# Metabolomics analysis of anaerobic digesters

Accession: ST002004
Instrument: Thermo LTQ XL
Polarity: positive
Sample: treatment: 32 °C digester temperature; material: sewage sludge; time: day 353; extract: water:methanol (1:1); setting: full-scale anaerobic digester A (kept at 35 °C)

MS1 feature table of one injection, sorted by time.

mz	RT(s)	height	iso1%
399.357	440	1.8e4	-
360.736	441	2.9e4	-
359.221	441	2.1e4	-
679.484	441	1.7e4	-
606.368	441	1.4e4	-
340.259	442	1.2e5	49
319.115	442	7.0e4	-
361.730	442	2.0e4	-
250.180	442	9.3e3	-
287.116	443	9.0e4	-
698.986	443	2.4e4	-
653.414	443	1.6e4	-
81.044	443	1.2e4	-
526.431	443	9.0e3	-
258.242	444	1.1e4	-
391.284	444	1.0e4	-
194.568	444	9.3e3	-
753.435	445	4.8e4	-
652.410	445	3.8e4	-
546.399	445	1.5e4	-
699.489	445	1.4e4	-
266.157	445	1.3e4	-
661.494	445	8.4e3	-
737.565	446	1.5e5	-
361.229	446	4.7e4	-
673.342	446	2.0e4	-
262.201	446	1.7e4	-
720.467	446	1.6e4	-
286.108	446	1.3e4	-
244.227	446	1.3e4	-
151.096	446	7.5e3	-
165.109	447	6.1e4	-
265.154	447	2.9e4	-
624.379	447	1.6e4	-
79.989	448	3.7e5	-
755.431	448	1.6e4	-
739.572	448	1.5e4	-
66.149	448	1.4e4	-
306.263	448	1.0e4	-
155.154	449	3.3e4	-
358.269	449	2.4e4	-
359.243	449	2.3e4	-
197.164	449	1.8e4	-
280.173	449	1.5e4	-
359.727	450	3.1e4	-
164.106	450	2.6e4	-
192.141	451	2.6e4	-
81.987	451	1.9e4	-
522.434	451	1.5e4	-
326.066	451	1.1e4	-
378.321	451	1.1e4	-
372.347	451	1.0e4	-
286.119	452	2.6e4	-
704.503	453	1.4e4	-
398.001	453	1.2e4	-
275.277	453	1.1e4	-
80.993	453	8.1e3	-
318.181	453	1.4e4	-
698.485	453	1.4e4	-
246.206	454	1.5e5	-
738.568	454	6.6e4	-
697.440	454	9.8e3	-
343.295	454	8.9e3	-
82.052	454	7.8e3	-
289.096	455	2.5e4	-
754.438	455	2.0e4	-
268.098	455	1.6e4	-
380.254	455	1.1e4	-
77.071	455	7.7e3	-
123.091	456	3.9e5	-
286.106	456	1.3e4	-
717.367	456	1.2e4	-
287.116	457	9.2e4	-
696.437	457	2.3e4	-
566.462	457	1.0e4	-
60.044	458	3.8e5	-
165.109	458	9.7e4	-
161.107	458	6.1e4	-
144.080	458	2.9e4	-
178.133	458	2.0e4	-
122.096	458	1.1e4	-
146.980	458	1.0e4	-
246.242	458	9.9e3	-
358.367	458	9.0e3	-
69.044	458	7.9e3	-
243.287	459	1.0e4	-
286.119	460	2.5e4	-
717.488	460	1.4e4	-
370.179	461	2.4e4	-
367.230	461	1.3e4	-
111.091	461	9.6e3	-
668.406	461	1.0e4	-
281.116	461	9.6e3	-
610.487	462	1.7e4	-
131.162	462	8.3e3	-
59.059	463	2.1e4	-
288.117	463	1.1e4	-
715.474	463	7.6e3	-
356.352	464	1.1e4	-
207.159	464	9.7e3	-
438.378	464	7.9e3	-
114.091	465	1.4e4	-
364.091	465	8.0e3	-
379.249	466	3.2e4	36
389.713	466	1.6e4	-
370.735	466	1.4e4	-
124.086	466	1.2e4	-
326.067	466	9.9e3	-
761.391	466	9.8e3	-
104.992	466	8.5e3	-
344.254	467	2.7e4	-
146.093	467	1.5e4	-
232.190	467	1.0e4	-
164.099	467	1.0e4	-
503.376	467	1.0e4	-
195.122	467	9.5e3	-
166.112	467	9.1e3	-
60.044	468	3.7e5	-
164.106	468	4.2e4	-
453.844	468	2.8e4	-
740.464	468	1.9e4	31
268.103	468	1.7e4	-
286.107	468	1.3e4	-
373.280	469	1.1e4	-
338.752	469	9.3e3	-
102.074	470	3.0e4	-
164.104	470	1.8e4	-
164.140	470	1.0e4	-
328.320	470	8.6e3	-
192.141	470	2.8e4	-
368.752	471	4.1e4	33
358.287	471	3.0e4	-
286.106	471	1.2e4	-
111.091	471	1.1e4	-
218.033	471	9.0e3	-
67.029	471	8.0e3	-
114.091	472	1.7e4	-
95.060	472	1.2e4	-
60.044	473	4.0e5	-
286.119	473	3.9e4	-
295.165	473	2.5e4	-
117.113	473	2.0e4	-
459.349	473	9.4e3	-
422.191	473	7.5e3	-
263.142	474	3.4e4	-
219.017	474	8.1e3	-
411.726	475	2.7e4	-
180.138	475	2.0e4	-
192.141	476	3.6e4	-
178.122	476	2.4e4	-
178.125	476	1.6e4	-
784.491	476	1.0e4	-
382.778	476	9.2e3	-
340.259	476	8.7e3	-
60.057	476	8.4e3	-
165.109	477	1.4e5	-
401.262	477	4.7e4	29
390.765	477	4.2e4	63
380.300	477	3.7e4	48
501.383	477	1.2e4	-
97.076	477	9.7e3	-
738.569	478	1.1e4	-
567.328	478	7.8e3	-
473.319	478	1.8e4	56
619.415	478	1.0e4	-
656.489	478	1.0e4	-
442.327	479	2.1e4	-
387.246	479	8.7e3	-
411.321	479	8.4e3	-
245.186	480	4.0e5	8
138.091	480	3.6e4	-
500.380	480	3.1e4	-
81.987	480	2.0e4	-
483.312	480	2.0e4	59
121.065	480	1.7e4	-
475.325	480	1.4e4	-
267.133	480	1.3e4	-
146.099	480	7.6e3	-
453.343	481	2.0e5	54
472.316	481	1.3e5	61
88.075	481	6.4e4	-
655.486	481	1.5e4	-
60.044	482	3.4e5	-
402.314	482	4.0e4	43
412.778	482	4.0e4	42
112.895	482	1.8e4	-
253.085	482	1.5e4	-
95.060	482	1.4e4	-
491.800	482	9.9e3	-
111.092	482	9.5e3	-
146.093	482	8.6e3	-
464.308	482	8.5e3	-
464.835	482	8.1e3	-
423.275	483	5.3e4	38
378.321	483	8.0e3	-
124.088	483	7.5e3	-
326.068	484	1.1e4	-
109.076	485	1.8e4	-
107.055	485	1.0e4	-
382.028	485	9.4e3	-
491.298	485	9.0e3	-
434.791	486	4.3e4	44
424.327	486	3.3e4	-
433.740	486	2.2e4	65
473.322	486	1.5e4	-
100.112	486	1.2e4	-
199.180	486	8.6e3	-
192.141	487	3.1e4	-
146.094	487	1.6e4	-
286.107	487	1.5e4	-
164.099	487	1.0e4	-
164.107	487	4.8e4	-
426.804	487	1.1e4	-
163.968	487	9.2e3	-
328.321	487	9.0e3	-
317.226	487	7.9e3	-
118.086	488	6.2e4	-
102.074	488	2.4e4	-
458.296	488	2.3e4	-
268.097	488	2.0e4	-
109.076	488	1.6e4	-
486.364	488	1.1e4	-
269.100	488	1.0e4	-
243.287	488	8.7e3	-
438.200	488	8.6e3	-
445.288	489	3.7e4	23
325.072	489	1.4e4	-
212.086	489	1.1e4	-
409.761	489	1.1e4	-
281.149	489	1.0e4	-
415.291	489	1.0e4	-
446.339	490	4.3e4	56
192.141	490	3.7e4	-
202.180	490	3.5e4	-
330.238	490	2.5e4	-
316.223	490	2.0e4	-
449.797	490	1.1e4	-
60.057	490	1.0e4	-
414.760	490	9.7e3	-
150.094	490	8.7e3	-
260.222	490	8.0e3	-
350.207	490	7.5e3	-
456.804	491	2.8e4	89
105.042	491	1.0e4	-
376.321	491	9.7e3	-
482.367	491	7.9e3	-
59.073	491	7.5e3	-
409.259	492	2.1e4	-
346.233	492	1.2e4	-
472.822	492	1.1e4	-
151.096	492	8.5e3	-
60.044	493	3.5e5	-
287.116	493	1.0e5	-
237.123	493	2.9e4	-
455.752	493	2.4e4	-
249.126	493	1.9e4	-
165.107	493	1.3e4	-
445.789	494	2.6e4	-
737.565	494	1.5e4	-
289.113	494	7.7e3	-
146.099	495	8.7e3	-
461.345	495	8.0e3	-
477.765	495	2.1e4	-
286.106	495	1.9e4	-
479.319	495	1.8e4	-
114.091	495	1.6e4	-
419.724	495	1.4e4	-
273.030	495	9.4e3	-
146.095	495	8.2e3	-
468.352	496	2.4e4	94
507.328	496	9.3e3	-
330.239	497	1.6e4	-
346.234	497	1.3e4	-
81.044	497	1.2e4	-
483.358	497	8.7e3	-
166.106	498	9.7e4	-
467.300	498	3.0e4	-
478.817	498	2.2e4	-
146.980	499	8.1e3	-
109.076	500	1.7e4	-
409.260	500	1.3e4	-
434.792	500	1.3e4	-
263.178	500	8.1e3	-
490.366	501	2.5e4	66
467.802	501	1.6e4	-
96.921	502	1.0e4	-
370.998	503	2.2e4	-
685.486	503	1.7e4	-
330.263	503	1.6e4	-
254.157	503	1.0e4	-
478.267	503	9.7e3	-
207.159	503	9.4e3	-
267.134	503	8.2e3	-
60.044	504	3.3e5	-
512.379	504	2.3e4	35
499.780	504	1.7e4	93
441.737	504	1.6e4	-
401.276	504	8.5e3	-
83.060	504	8.3e3	-
231.170	504	2.8e5	11
333.042	504	8.6e4	-
205.097	504	2.6e4	-
332.218	504	2.3e4	-
431.272	504	2.1e4	-
500.830	504	2.0e4	70
515.835	504	1.3e4	-
95.060	504	9.1e3	-
195.122	504	8.1e3	-
235.074	505	4.8e4	-
164.106	505	4.2e4	-
499.778	505	2.0e4	83
266.157	505	1.8e4	-
112.895	505	1.5e4	-
463.750	505	1.3e4	-
288.117	505	1.2e4	-
286.122	505	1.1e4	-
199.180	505	1.0e4	-
286.104	505	1.0e4	-
444.280	505	9.4e3	-
165.113	506	2.9e5	-
268.103	506	1.7e4	-
522.842	507	1.6e4	70
164.049	507	1.4e4	-
453.285	508	2.3e4	-
314.280	508	2.2e4	-
166.113	508	1.3e4	-
82.970	508	9.0e3	-
372.347	508	7.5e3	-
544.856	509	1.5e4	-
335.038	509	1.0e4	-
489.313	510	3.0e4	52
109.076	510	1.6e4	-
534.392	510	1.5e4	65
325.073	510	1.4e4	-
165.109	511	1.9e5	-
463.302	511	1.2e4	-
266.158	511	1.1e4	-
546.399	511	1.1e4	-
104.107	511	8.6e3	-
164.121	511	8.5e3	-
102.074	511	7.8e3	-
60.044	512	3.6e5	-
164.106	512	3.6e4	-
521.791	512	2.2e4	-
178.125	512	1.9e4	-
331.234	512	1.7e4	-
566.868	512	1.1e4	-
107.055	512	1.0e4	-
336.192	512	8.4e3	-
441.737	512	8.1e3	-
166.086	513	1.6e5	8
350.068	513	5.6e4	-
511.828	513	1.8e4	-
545.357	513	1.4e4	-
528.374	513	1.0e4	-
507.328	513	7.6e3	-
81.988	514	2.1e4	-
326.067	514	1.3e4	-
243.287	514	8.3e3	-
398.002	514	8.3e3	-
117.113	515	9.7e4	-
59.061	515	4.5e4	-
475.298	515	1.7e4	57
229.154	515	1.0e4	-
556.404	516	9.5e3	-
522.294	516	8.1e3	-
60.044	517	3.4e5	-
511.326	517	3.0e4	27
348.289	517	1.8e4	-
488.307	517	1.1e4	-
185.128	517	7.6e3	-
334.045	517	7.5e3	-
499.373	518	1.2e4	-
263.179	518	8.8e3	-
200.025	519	9.6e3	-
223.107	519	8.5e3	-
519.826	519	8.1e3	-
302.207	521	3.0e4	-
316.223	521	2.3e4	-
123.093	521	1.3e4	-
497.311	522	1.9e4	62
543.804	522	1.5e4	-
114.091	522	1.3e4	-
153.090	522	4.9e4	-
533.339	522	2.5e4	58
507.775	522	1.5e4	-
578.417	522	1.3e4	-
256.964	522	9.1e3	-
117.113	523	1.2e5	-
318.202	523	1.4e4	-
126.021	524	4.1e4	-
588.882	524	1.2e4	-
81.988	525	2.6e4	-
507.328	527	9.4e3	-
566.319	527	9.2e3	-
287.116	528	1.2e5	-
165.109	528	1.0e5	6
60.055	528	2.1e4	-
153.032	528	1.8e4	-
130.108	529	1.3e4	-
